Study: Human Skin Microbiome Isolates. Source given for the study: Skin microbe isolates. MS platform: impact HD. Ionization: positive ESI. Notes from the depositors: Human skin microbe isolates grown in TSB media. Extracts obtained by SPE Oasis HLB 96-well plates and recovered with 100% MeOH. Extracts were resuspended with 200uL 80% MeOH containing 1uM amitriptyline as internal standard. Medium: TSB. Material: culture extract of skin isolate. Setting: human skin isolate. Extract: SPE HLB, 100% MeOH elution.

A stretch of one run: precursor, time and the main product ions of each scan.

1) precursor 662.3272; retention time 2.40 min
136.0478 (11), 147.0499 (17), 203.0823 (22), 217.0995 (10), 221.0848 (7), 229.1007 (7), 244.1123 (100), 245.1152 (14), 249.0814 (28), 306.1075 (75), 307.1100 (13), 314.1594 (13), 391.2016 (45), 392.2039 (10), 419.1971 (29), 420.1998 (7), 435.2181 (10), 662.3261 (21)

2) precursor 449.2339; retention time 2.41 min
70.0265 (25), 72.0426 (4), 84.0447 (2), 86.0608 (3), 110.0397 (10), 116.0397 (3), 120.0503 (4), 129.0736 (5), 136.0477 (5), 143.0910 (17), 171.0886 (3), 173.1044 (2), 182.0581 (5), 201.1021 (3), 217.1125 (3), 233.1105 (4), 279.1196 (100), 280.1230 (20)

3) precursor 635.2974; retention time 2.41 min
118.0554 (9), 136.0478 (65), 147.0500 (9), 181.0744 (49), 209.0723 (19), 215.1197 (77), 216.1228 (11), 244.1125 (57), 258.0927 (10), 267.1013 (12), 275.0882 (15), 292.1160 (53), 293.1190 (10), 326.1595 (11), 341.1718 (100), 342.1746 (22), 344.1716 (10), 421.1652 (27)

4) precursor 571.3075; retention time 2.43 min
70.0265 (16), 110.0396 (6), 120.0506 (16), 133.0326 (7), 197.1078 (10), 213.0677 (14), 215.1195 (49), 216.1224 (8), 217.1110 (29), 226.1004 (18), 230.0954 (100), 231.0982 (14), 243.1168 (22), 244.1150 (8), 245.1113 (18), 314.1591 (13), 331.1500 (24), 428.2075 (39)

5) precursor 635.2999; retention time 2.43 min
136.0477 (46), 147.0498 (8), 181.0744 (34), 209.0718 (14), 215.1195 (54), 216.1224 (8), 244.1125 (53), 245.1150 (7), 267.1011 (12), 275.0880 (10), 292.1158 (37), 293.1187 (7), 326.1592 (7), 328.1541 (9), 341.1714 (100), 342.1742 (22), 392.1562 (8), 421.1652 (17)

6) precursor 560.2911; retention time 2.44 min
70.0264 (8), 86.0608 (6), 140.0432 (4), 168.0413 (4), 169.1094 (1), 185.0696 (4), 199.0870 (4), 203.0822 (41), 204.0851 (4), 211.1242 (2), 217.0991 (100), 218.1021 (13), 219.1030 (2), 231.0797 (50), 232.0827 (6), 244.1126 (1), 330.1910 (5), 344.1706 (3)

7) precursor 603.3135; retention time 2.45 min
70.0266 (8), 129.0732 (4), 130.0210 (4), 136.0478 (11), 147.0498 (18), 169.1095 (15), 197.1074 (21), 217.0992 (12), 227.0846 (6), 233.1108 (7), 244.1123 (100), 245.1150 (14), 261.1075 (7), 314.1598 (13), 360.1822 (4), 407.1855 (9), 504.2418 (5), 603.3133 (17)

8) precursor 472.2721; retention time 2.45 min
70.0264 (31), 86.0608 (20), 127.0574 (23), 129.0733 (16), 130.0216 (16), 147.0499 (41), 155.0558 (55), 169.1095 (100), 183.1266 (68), 197.1072 (38), 211.1244 (42), 226.1369 (24), 254.1339 (18), 260.1447 (17), 268.1507 (14), 302.1583 (27), 339.2277 (16), 357.2036 (23)

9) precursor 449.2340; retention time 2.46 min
70.0264 (54), 72.0424 (12), 84.0086 (11), 84.0449 (18), 86.0608 (27), 110.0397 (71), 116.0396 (22), 120.0506 (46), 129.0733 (47), 136.0476 (24), 143.0907 (27), 155.0645 (11), 187.0859 (31), 201.1026 (16), 217.1098 (15), 235.0968 (19), 279.1198 (100), 280.1231 (20)

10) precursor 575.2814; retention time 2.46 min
70.0266 (27), 110.0396 (22), 120.0506 (48), 216.0789 (14), 217.0630 (15), 217.1120 (84), 218.1173 (13), 226.1003 (39), 234.0910 (13), 235.1003 (19), 245.1112 (50), 266.1099 (18), 314.1591 (42), 331.1508 (65), 363.1679 (18), 428.2078 (100), 429.2093 (27), 575.2809 (27)

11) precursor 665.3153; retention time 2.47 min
70.0263 (5), 86.0609 (6), 136.0477 (22), 201.1027 (11), 203.0820 (100), 204.0851 (11), 207.0927 (8), 217.0987 (6), 229.1002 (78), 230.1032 (9), 244.1122 (6), 300.1423 (62), 301.1456 (10), 314.1588 (9), 366.1562 (8), 435.2175 (17), 436.2205 (5), 463.2131 (7)

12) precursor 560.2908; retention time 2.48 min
70.0265 (12), 86.0608 (10), 110.0398 (5), 129.0734 (8), 140.0432 (5), 147.0499 (5), 156.0515 (5), 185.0696 (5), 197.1071 (5), 199.0868 (5), 203.0822 (43), 217.0990 (100), 218.1020 (13), 229.1361 (6), 231.0792 (50), 232.0830 (7), 233.1097 (5), 244.1116 (12)

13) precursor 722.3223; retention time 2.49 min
185.0697 (9), 217.0627 (11), 226.1008 (7), 244.1125 (10), 253.1023 (6), 267.1010 (10), 295.0982 (5), 314.1379 (6), 323.1599 (7), 328.1543 (7), 331.1505 (20), 332.1510 (7), 392.1557 (8), 428.2076 (100), 429.2101 (24), 437.1971 (27), 438.2005 (6), 722.3199 (6)

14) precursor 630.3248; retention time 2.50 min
120.0507 (3), 129.0735 (5), 130.0210 (3), 147.0499 (17), 222.1049 (3), 227.0849 (6), 240.1171 (7), 244.1123 (100), 245.1148 (16), 337.1768 (3), 341.1720 (3), 359.1985 (3), 369.1837 (8), 387.1946 (8), 391.1895 (10), 392.1925 (3), 484.2512 (3), 630.3243 (24)

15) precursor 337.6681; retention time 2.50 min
70.0265 (24), 72.0425 (16), 84.0085 (5), 115.0555 (4), 130.0210 (29), 136.0477 (20), 143.0908 (68), 144.0941 (6), 147.0498 (56), 148.0526 (3), 171.0890 (10), 227.0843 (22), 228.0874 (2), 233.1105 (47), 234.1136 (8), 244.1122 (100), 245.1152 (12), 261.1077 (15)

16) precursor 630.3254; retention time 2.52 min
70.0265 (3), 129.0734 (5), 130.0210 (3), 147.0499 (18), 215.1198 (17), 222.1051 (3), 227.0846 (6), 240.1173 (7), 244.1124 (100), 245.1149 (16), 272.1457 (5), 337.1769 (3), 369.1834 (8), 385.2367 (6), 387.1948 (8), 391.1901 (10), 484.2518 (3), 630.3246 (22)

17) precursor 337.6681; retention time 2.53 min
70.0265 (27), 72.0427 (20), 84.0085 (6), 115.0555 (4), 120.0505 (8), 130.0212 (32), 136.0477 (22), 143.0907 (70), 144.0940 (6), 147.0499 (59), 148.0529 (4), 171.0887 (10), 227.0843 (22), 233.1107 (47), 234.1137 (8), 244.1122 (100), 245.1154 (11), 261.1078 (15)

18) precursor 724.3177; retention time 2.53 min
120.0504 (10), 167.0575 (10), 185.0698 (20), 217.0630 (24), 235.0904 (10), 253.1022 (14), 267.1008 (8), 288.1057 (14), 314.1372 (13), 331.1504 (18), 332.1502 (11), 392.1564 (8), 428.2078 (100), 429.2107 (23), 437.1971 (65), 438.2004 (17), 508.2371 (12), 724.3174 (11)

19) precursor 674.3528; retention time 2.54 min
70.0266 (3), 130.0211 (2), 143.0913 (2), 147.0500 (12), 171.0892 (3), 215.1199 (3), 227.0849 (4), 233.1108 (14), 234.1138 (2), 244.1124 (100), 245.1149 (13), 246.1169 (1), 261.1078 (8), 268.1507 (5), 314.1588 (2), 407.1854 (4), 504.2421 (16), 505.2438 (5)

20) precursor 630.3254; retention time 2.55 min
129.0732 (6), 147.0499 (19), 197.1078 (4), 215.1198 (16), 217.1006 (8), 227.0853 (7), 240.1177 (7), 244.1124 (100), 245.1149 (15), 272.1461 (4), 312.1797 (5), 341.1713 (12), 369.1832 (7), 385.2367 (5), 387.1954 (7), 391.1901 (9), 411.2536 (5), 630.3240 (20)

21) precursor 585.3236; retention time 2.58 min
70.0264 (10), 86.0609 (14), 131.0893 (20), 183.0903 (6), 197.1075 (7), 199.0871 (41), 208.0783 (6), 225.1049 (8), 226.1008 (17), 227.0845 (62), 228.0877 (9), 229.1003 (28), 242.1331 (15), 247.1121 (11), 344.1715 (100), 345.1745 (22), 486.2520 (8), 585.3235 (6)

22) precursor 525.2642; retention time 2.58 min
70.0266 (9), 86.0610 (6), 110.0396 (2), 115.0554 (3), 129.0733 (2), 130.0210 (8), 147.0498 (37), 148.0527 (3), 183.1270 (3), 211.1244 (2), 217.0999 (5), 226.1003 (6), 227.0845 (13), 229.1362 (2), 244.1123 (100), 245.1156 (14), 267.0939 (2), 314.1595 (4)

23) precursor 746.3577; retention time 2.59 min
147.0863 (7), 217.1146 (55), 218.1176 (8), 226.1369 (17), 244.1490 (89), 245.1120 (6), 245.1521 (12), 259.0594 (16), 292.1161 (8), 328.1220 (6), 356.1183 (10), 411.1966 (6), 475.1970 (11), 488.2836 (17), 682.3581 (82), 683.3613 (37), 684.3642 (9), 746.3580 (100)

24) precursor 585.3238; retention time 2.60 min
70.0266 (20), 86.0611 (22), 129.0736 (14), 131.0897 (22), 169.1093 (12), 183.1268 (18), 197.1079 (13), 199.0878 (52), 211.1245 (13), 217.1001 (20), 226.1003 (21), 227.0846 (80), 229.1006 (33), 242.1326 (17), 244.1119 (35), 314.1597 (19), 344.1714 (100), 345.1754 (21)

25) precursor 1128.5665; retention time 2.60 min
227.0852 (3), 229.1356 (3), 244.1119 (6), 245.0969 (6), 261.1090 (5), 326.1605 (4), 360.1825 (6), 415.2128 (7), 428.2093 (3), 441.2299 (5), 489.2308 (19), 490.2333 (5), 553.3335 (7), 604.2976 (100), 605.3004 (32), 606.3032 (7), 746.3576 (12), 747.3608 (6)

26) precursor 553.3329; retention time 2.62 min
70.0266 (14), 120.0506 (18), 130.0210 (5), 136.0478 (24), 147.0499 (24), 169.1101 (4), 183.1270 (18), 197.1075 (4), 211.1246 (26), 212.1279 (4), 215.1197 (5), 227.0846 (9), 244.1125 (100), 245.0971 (87), 246.1002 (10), 283.1304 (11), 310.2014 (4), 553.3327 (8)

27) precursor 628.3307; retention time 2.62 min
70.0266 (5), 127.0576 (6), 155.0562 (26), 169.0733 (4), 186.1018 (21), 187.0495 (10), 197.1078 (5), 214.0992 (5), 243.1173 (19), 256.1137 (9), 261.1291 (6), 284.1105 (56), 285.1137 (9), 302.1226 (9), 318.1546 (8), 397.2013 (7), 415.2122 (100), 416.2153 (27)

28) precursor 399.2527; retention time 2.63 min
70.0265 (28), 72.0426 (5), 86.0607 (4), 127.0942 (3), 139.0592 (10), 143.0909 (21), 144.0942 (2), 157.1087 (3), 167.0573 (4), 169.1099 (2), 171.0889 (3), 183.0904 (4), 183.1268 (12), 215.1196 (16), 227.1211 (2), 229.1366 (100), 230.1400 (14), 284.1462 (2)

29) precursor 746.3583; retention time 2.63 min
70.0267 (7), 129.0736 (7), 147.0866 (8), 217.1147 (60), 218.1177 (9), 226.1370 (17), 244.1491 (95), 245.1122 (7), 245.1523 (12), 259.0597 (18), 292.1167 (9), 356.1183 (10), 475.1974 (10), 488.2834 (16), 682.3580 (72), 683.3612 (31), 684.3640 (8), 746.3575 (100)

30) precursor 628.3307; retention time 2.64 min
70.0265 (5), 127.0574 (6), 155.0560 (27), 186.1017 (21), 187.0492 (10), 197.1074 (6), 214.0991 (5), 243.1172 (19), 244.1169 (5), 256.1136 (9), 261.1296 (6), 284.1103 (56), 285.1132 (9), 302.1223 (8), 318.1548 (8), 397.2009 (6), 415.2120 (100), 416.2153 (27)
